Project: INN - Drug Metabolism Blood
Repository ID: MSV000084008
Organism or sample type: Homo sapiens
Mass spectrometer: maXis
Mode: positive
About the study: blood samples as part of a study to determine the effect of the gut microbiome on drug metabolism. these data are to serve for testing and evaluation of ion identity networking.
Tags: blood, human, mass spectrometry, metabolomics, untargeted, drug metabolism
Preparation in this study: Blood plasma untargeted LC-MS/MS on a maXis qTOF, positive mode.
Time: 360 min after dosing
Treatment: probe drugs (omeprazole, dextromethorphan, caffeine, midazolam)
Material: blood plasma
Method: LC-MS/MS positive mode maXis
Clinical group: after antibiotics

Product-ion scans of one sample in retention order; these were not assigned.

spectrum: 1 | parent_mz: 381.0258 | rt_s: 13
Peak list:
203.0520=1000
381.0261=440
80.9491=119
198.8678=73
199.9921=54
323.0230=48
260.8442=45
204.0670=40
82.9473=40
283.0288=40
337.0421=34
206.8911=29
132.0061=29
177.0497=28
200.8657=27
266.8172=27
335.0209=27
221.0625=25
226.8697=24
254.8300=23
363.0101=23
114.8973=23
202.8851=22
202.9123=22
191.0379=21
219.0830=21
162.0153=21
END

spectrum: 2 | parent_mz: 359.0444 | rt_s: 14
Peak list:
359.0447=1000
269.0493=197
199.9912=124
204.0238=72
301.0374=65
287.0590=54
315.0526=32
112.8955=31
297.0403=31
271.0634=31
96.9236=29
132.0057=26
239.1066=23
298.0350=22
180.8926=21
232.8950=20
126.9758=19
257.0454=19
244.0438=18
178.0250=18
145.9878=17
313.0374=17
145.0126=16
269.8415=16
255.0357=15
341.0385=15
178.0063=14
302.0356=14
146.0212=13
175.9926=13
181.8670=13
114.8956=12
314.1068=12
135.0048=12
270.0487=12
270.0675=12
END

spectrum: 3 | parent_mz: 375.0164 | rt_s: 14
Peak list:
375.0164=1000
80.9504=113
196.8726=71
112.8973=60
285.0196=55
317.9673=49
314.9516=38
120.0024=36
282.8382=36
199.9886=34
277.0547=34
140.0667=32
203.0620=32
331.0140=32
186.9094=31
234.0301=30
222.8973=28
194.9651=26
187.0581=24
198.8796=24
220.8984=24
248.8851=24
305.0152=24
184.0986=22
284.0380=22
198.8640=21
254.9422=21
220.0345=20
331.0524=20
257.9783=20
274.8839=20
280.9629=20
219.0869=19
238.8417=19
224.9892=18
301.0908=18
END

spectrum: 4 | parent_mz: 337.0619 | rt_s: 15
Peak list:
337.0627=1000
204.0255=143
203.0769=94
279.0563=61
247.0670=29
178.0092=29
132.0048=23
189.0653=19
280.0609=17
146.0197=15
158.9643=14
90.9789=14
138.0567=13
139.0588=12
221.0890=12
235.0576=11
162.0506=11
217.0586=11
293.0782=11
219.0325=10
233.0576=10
80.9486=10
265.0635=9
175.0469=9
205.0308=9
171.0491=8
218.0579=8
335.1018=7
223.0368=7
164.0305=7
221.1433=7
222.0820=7
232.9970=7
243.0126=7
161.0381=7
177.0498=7
END

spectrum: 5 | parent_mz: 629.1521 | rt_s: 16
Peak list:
337.0612=1000
338.0658=121
315.0807=101
629.1509=81
END

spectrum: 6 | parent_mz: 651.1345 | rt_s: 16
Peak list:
315.0796=1000
359.0439=623
651.1364=327
316.0838=108
360.0483=88
269.0491=70
403.0057=31
301.0369=29
203.0514=26
337.0576=25
317.0795=21
375.0043=20
END

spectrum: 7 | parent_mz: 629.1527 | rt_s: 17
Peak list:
337.0611=1000
338.0638=114
315.0793=111
629.1542=54
279.0569=28
END

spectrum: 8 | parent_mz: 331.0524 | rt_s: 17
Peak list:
331.0525=1000
287.0554=199
211.0676=102
243.0689=102
305.0658=68
226.0564=43
288.0587=43
231.0680=42
203.0568=39
150.9754=35
225.0529=35
314.0838=35
270.0490=34
254.9285=30
164.0220=27
211.9636=27
292.0487=27
197.0562=25
207.0413=24
263.0708=23
138.0248=23
150.0620=23
155.0796=23
190.0350=22
128.0032=21
166.9510=20
180.9780=20
306.0717=19
181.0659=18
289.0305=18
287.1103=18
317.1533=18
183.0461=17
222.0509=17
229.0460=17
184.9417=16
END

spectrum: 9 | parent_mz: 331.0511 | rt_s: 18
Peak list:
331.0508=1000
287.0513=242
305.0718=118
243.0667=103
251.0393=92
288.0624=61
181.0649=49
269.0425=49
153.0332=42
184.9795=40
225.0445=40
289.0349=36
236.0432=34
96.9996=32
203.0687=32
141.0026=30
199.0775=30
216.0168=30
260.8770=30
96.9212=30
198.0089=29
203.0535=29
150.0151=27
184.0527=27
207.0379=27
287.1129=26
287.1473=25
126.1116=24
80.9522=23
125.9898=23
195.0473=22
267.0863=22
150.9846=22
158.0150=22
201.0591=21
269.1159=21
END

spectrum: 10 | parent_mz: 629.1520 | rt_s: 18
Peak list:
337.0615=1000
338.0658=111
315.0799=108
629.1479=70
339.0648=34
316.0832=24
279.0530=21
END

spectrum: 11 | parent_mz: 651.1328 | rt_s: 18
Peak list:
315.0793=1000
359.0438=690
651.1349=344
316.0828=138
360.0475=104
381.0265=59
337.0618=44
357.0190=37
269.0468=32
219.0286=27
END

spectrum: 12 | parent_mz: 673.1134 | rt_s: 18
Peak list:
673.1171=1000
337.0619=849
315.0808=625
381.0252=579
338.0650=107
382.0249=90
316.0805=76
219.0303=64
375.0117=45
403.0037=45
460.9760=43
396.9908=41
494.9636=39
204.0165=38
377.0109=37
226.0126=36
280.0549=36
378.0083=34
565.0217=30
442.9586=29
226.0830=28
106.9448=28
227.0006=28
670.1066=27
361.0275=25
155.0358=25
255.0285=25
317.0844=25
337.9972=25
570.2322=25
178.0624=24
454.9527=24
519.9857=24
310.8737=23
376.0046=23
567.0424=23
END

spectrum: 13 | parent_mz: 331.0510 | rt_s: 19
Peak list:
331.0510=1000
243.0678=114
305.0641=104
269.0442=102
287.0531=64
225.0570=63
150.9772=51
303.0233=40
203.0536=39
268.8502=35
201.0509=33
186.9414=30
261.0619=30
121.0767=29
169.0634=27
290.3282=24
168.1151=23
228.9965=23
241.0055=23
308.0737=22
171.9546=21
198.0052=21
128.0037=20
204.0823=20
207.0451=20
228.0379=20
315.0247=20
216.0146=19
287.1377=19
257.0681=18
227.0600=16
289.0008=16
288.0604=14
267.0706=13
END

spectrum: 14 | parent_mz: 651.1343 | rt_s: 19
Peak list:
315.0791=1000
359.0409=607
651.1351=369
316.0807=90
360.0443=70
269.0490=53
219.0238=42
359.0987=40
402.9988=37
337.0669=35
317.0777=31
353.0264=26
622.0130=26
255.0338=26
266.9501=21
301.0191=20
END

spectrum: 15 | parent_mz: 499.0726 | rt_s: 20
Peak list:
331.0424=1000
332.0482=385
287.0543=325
305.0642=219
349.0536=184
243.0595=172
203.0532=158
225.0535=141
234.9828=123
460.0768=109
199.0408=97
286.8744=94
272.0149=92
288.0672=92
175.9937=90
410.0472=90
349.0012=80
371.0330=80
294.9398=78
283.0180=66
332.9109=66
397.9686=66
236.0530=64
263.0300=64
264.9848=64
269.0401=64
163.0483=57
301.0775=57
353.0345=57
373.0506=57
406.0249=57
290.2427=52
329.0860=52
368.9962=52
335.0381=47
497.2882=47
END

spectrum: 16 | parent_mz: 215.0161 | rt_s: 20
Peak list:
215.0147=1000
86.0970=123
128.9834=85
169.0116=74
206.0231=70
84.9636=62
143.0842=62
157.9951=59
148.9846=46
169.0368=37
END

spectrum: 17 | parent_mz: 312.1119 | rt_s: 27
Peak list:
132.1036=1000
276.0856=741
294.1052=688
192.0658=625
133.0376=581
154.0519=562
248.0866=509
156.0651=402
150.0545=357
132.0048=339
133.1100=339
118.0511=322
228.0912=295
182.0483=268
190.1089=268
283.0340=268
180.0948=259
312.1103=259
293.2080=241
135.8802=223
200.0979=196
143.0611=188
211.0747=188
309.9441=179
109.0995=170
182.0813=161
END

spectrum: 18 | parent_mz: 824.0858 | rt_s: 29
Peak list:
644.0075=1000
203.0541=424
645.0111=153
315.0797=146
453.8727=131
351.0544=127
565.0241=115
355.9207=108
676.9694=108
497.9921=105
613.9667=105
174.8978=102
149.0174=96
460.8958=92
659.5501=89
538.9221=83
562.0383=83
697.8587=76
729.0259=67
574.8634=64
736.9390=64
494.9111=54
643.8770=54
END

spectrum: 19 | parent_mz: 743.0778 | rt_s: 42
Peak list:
644.0128=1000
705.9698=146
567.9373=134
211.0570=125
200.9487=119
188.0724=113
333.0158=107
650.8992=107
544.8180=104
516.9445=98
556.9453=89
305.0636=83
554.9098=80
243.0453=77
579.1759=77
372.9345=74
540.7560=74
608.0291=71
122.0970=68
537.7190=65
706.9630=62
604.8100=60
628.1747=60
545.5231=54
579.9338=48
END

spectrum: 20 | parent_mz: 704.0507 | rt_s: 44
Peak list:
644.0092=1000
645.0276=134
484.9637=56
348.9526=50
486.0323=44
510.2764=42
587.7691=39
438.0442=38
621.9731=36
576.8995=33
488.8516=32
524.8216=32
536.0464=32
635.1100=32
643.8187=30
643.8924=30
521.9097=26
560.9417=26
END

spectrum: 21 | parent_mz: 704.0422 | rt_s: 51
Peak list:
644.0084=1000
645.0029=112
426.8404=62
541.9791=58
644.9216=58
262.9229=46
645.6795=44
648.0924=42
544.7892=41
643.8993=41
486.9939=38
523.0056=33
472.7647=29
517.2873=29
598.8696=29
581.9962=27
645.8951=26
END

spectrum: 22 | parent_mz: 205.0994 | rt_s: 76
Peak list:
188.0715=1000
205.0983=305
146.0585=247
192.0650=105
159.0924=84
144.9931=82
170.0539=77
144.0842=70
163.0785=47
END

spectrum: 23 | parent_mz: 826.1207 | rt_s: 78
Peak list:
622.0307=1000
205.0996=323
623.0330=202
188.0665=142
189.0729=124
249.0648=98
203.0500=80
373.9632=76
492.7860=50
624.0368=49
645.0117=47
609.8656=46
460.0128=43
518.8256=43
338.9175=39
132.9910=38
204.0246=36
207.1071=35
644.0125=35
692.9166=35
377.8032=33
491.0307=33
571.0453=31
716.7917=31
623.1182=30
541.0251=28
558.0149=28
207.1337=27
584.9797=25
END

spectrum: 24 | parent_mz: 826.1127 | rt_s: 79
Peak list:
622.0280=1000
205.0979=234
188.0702=167
623.0274=142
644.0185=134
477.9865=70
203.0550=67
270.0007=53
417.0480=50
207.1117=42
806.9802=39
227.0753=37
210.0710=36
249.0611=34
539.9996=34
573.0888=31
624.0665=28
714.0104=27
535.1295=25
543.9113=25
559.9584=25
702.8351=25
END

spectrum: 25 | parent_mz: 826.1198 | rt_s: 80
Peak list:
622.0369=1000
623.0330=303
205.0984=255
188.0649=143
621.9507=77
643.9921=69
203.0529=60
175.0341=59
624.0397=55
540.0106=51
292.9232=49
622.1028=49
645.0004=47
270.9824=39
730.9752=34
775.1561=34
249.0568=31
252.9356=31
385.0475=30
663.0173=30
702.9943=29
660.8993=28
666.9500=28
766.9200=28
627.9691=26
669.9105=26
823.6301=26
289.9472=24
625.0458=24
146.0584=23
657.7473=22
206.1048=21
568.9363=21
626.9818=21
648.9197=21
END

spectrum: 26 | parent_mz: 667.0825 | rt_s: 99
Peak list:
622.0314=1000
624.0421=208
468.9095=105
187.0527=88
648.2242=88
394.9417=75
434.9151=75
588.9549=75
446.7912=68
546.6693=68
366.9279=61
END

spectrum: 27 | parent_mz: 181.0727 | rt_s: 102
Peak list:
181.0738=1000
124.0508=121
177.9873=106
134.9864=84
144.9962=81
101.9684=72
140.9624=72
141.9555=62
139.9612=54
END

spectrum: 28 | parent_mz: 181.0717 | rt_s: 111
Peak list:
181.0736=1000
124.0520=222
159.9750=125
141.9576=74
84.9607=53
125.0475=51
END

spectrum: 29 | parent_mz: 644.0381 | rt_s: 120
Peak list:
572.0012=1000
602.0355=861
422.0047=605
548.8141=605
640.6059=581
430.7921=558
375.9989=512
544.7818=465
464.9058=419
500.8971=372
END

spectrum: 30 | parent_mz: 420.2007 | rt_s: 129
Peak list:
420.2050=1000
244.1679=294
132.0135=63
296.1171=60
402.9836=59
224.9827=56
229.1341=51
118.0797=46
201.1283=46
335.2148=45
222.9427=43
415.9775=43
391.9975=42
199.1123=39
264.0248=36
347.0190=31
226.9468=28
END

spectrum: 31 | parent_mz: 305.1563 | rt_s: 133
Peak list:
305.1572=1000
235.9768=155
251.0281=88
278.8787=50
END

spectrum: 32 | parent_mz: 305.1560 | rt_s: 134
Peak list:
142.1224=1000
241.0331=576
221.9821=525
303.1068=525
186.9982=407
286.1501=407
204.8858=373
END

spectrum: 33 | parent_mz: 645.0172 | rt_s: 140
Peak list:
645.0112=1000
473.7202=200
372.0289=195
240.9941=189
195.0912=173
517.8657=146
524.8604=146
293.0435=141
470.8670=135
560.1082=135
346.9981=130
375.9978=130
514.8041=130
544.9639=119
582.9050=119
322.9073=103
442.1712=103
522.7988=103
599.9435=97
585.0497=92
END

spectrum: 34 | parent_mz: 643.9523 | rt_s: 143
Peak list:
469.0702=1000
480.8714=781
614.6959=625
366.9298=593
641.8043=593
213.0831=562
102.0589=547
216.0927=547
450.8459=531
550.4259=500
556.9500=500
541.8306=438
242.8852=422
531.3634=422
596.9771=391
512.9271=344
336.1442=313
441.0151=281
612.8151=281
END

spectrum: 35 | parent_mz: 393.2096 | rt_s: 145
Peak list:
393.2115=1000
273.8886=75
286.8743=75
149.0251=71
236.9695=68
335.9037=68
333.9366=66
272.9637=64
199.1218=62
290.8938=54
324.8851=54
88.0409=53
83.0219=41
84.0675=34
296.9316=34
306.9687=30
384.1914=30
END

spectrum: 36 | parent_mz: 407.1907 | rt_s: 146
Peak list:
407.1894=1000
115.0762=118
312.9976=98
388.9998=98
175.1217=96
234.0729=86
387.0010=86
277.8714=83
396.7175=83
128.0703=71
281.8932=71
297.0468=71
382.9277=71
260.0591=68
401.2837=63
164.9155=50
366.9570=45
349.0485=43
END

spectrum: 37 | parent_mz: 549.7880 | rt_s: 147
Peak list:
549.7894=1000
296.1487=237
110.0724=200
324.1469=125
159.0937=101
170.0627=78
316.1320=48
306.1170=47
435.1772=45
185.1097=39
476.2582=39
481.2639=38
293.0117=33
540.7686=33
158.0922=33
325.1430=30
473.2216=29
519.9770=29
455.9778=28
471.0220=28
456.1832=27
397.8975=26
111.0692=26
130.0660=26
166.0624=26
442.2402=26
488.3094=26
529.2806=26
546.5246=26
171.0595=25
281.1324=25
178.1420=24
246.1809=24
315.2097=24
178.0674=23
345.1634=23
END

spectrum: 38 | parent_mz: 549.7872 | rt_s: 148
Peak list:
549.7871=1000
110.0721=156
175.1201=79
324.1508=59
297.1497=58
170.0603=55
272.1674=53
296.1464=52
169.0760=48
138.0578=44
158.0911=44
288.1360=42
289.1511=41
348.4297=41
252.1349=39
208.0926=38
538.2840=38
540.7859=37
475.2121=36
133.0844=35
427.1529=34
481.7681=34
173.1277=32
230.9022=32
484.9975=31
501.3384=31
111.0701=30
347.9951=30
448.7557=30
308.1492=29
342.1765=29
389.0043=28
229.0936=27
340.2333=27
488.3295=27
508.7287=27
END

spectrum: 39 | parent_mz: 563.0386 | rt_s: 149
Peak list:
293.0141=1000
294.0116=168
311.0224=108
496.9345=105
308.9727=65
316.9900=62
560.7818=62
506.0976=56
232.0877=50
321.1163=50
271.0407=49
242.0742=47
307.0909=41
363.0031=41
419.0904=39
410.9135=34
541.0168=34
463.1165=30
END

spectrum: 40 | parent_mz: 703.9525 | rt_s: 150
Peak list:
644.0092=1000
274.0904=284
204.0917=196
186.0751=146
205.0920=123
292.1044=113
126.0548=102
83.0232=84
617.8511=62
645.0197=59
155.0798=54
228.2049=54
300.1905=46
478.0460=46
210.1192=43
230.0985=42
293.1018=42
456.7679=42
498.7429=42
643.8903=42
172.9858=41
420.8936=41
509.9282=38
315.1603=37
666.1125=37
144.0681=36
168.0365=36
519.7820=36
648.6536=36
173.1331=35
127.0889=34
608.0155=34
640.8069=34
640.9974=34
END
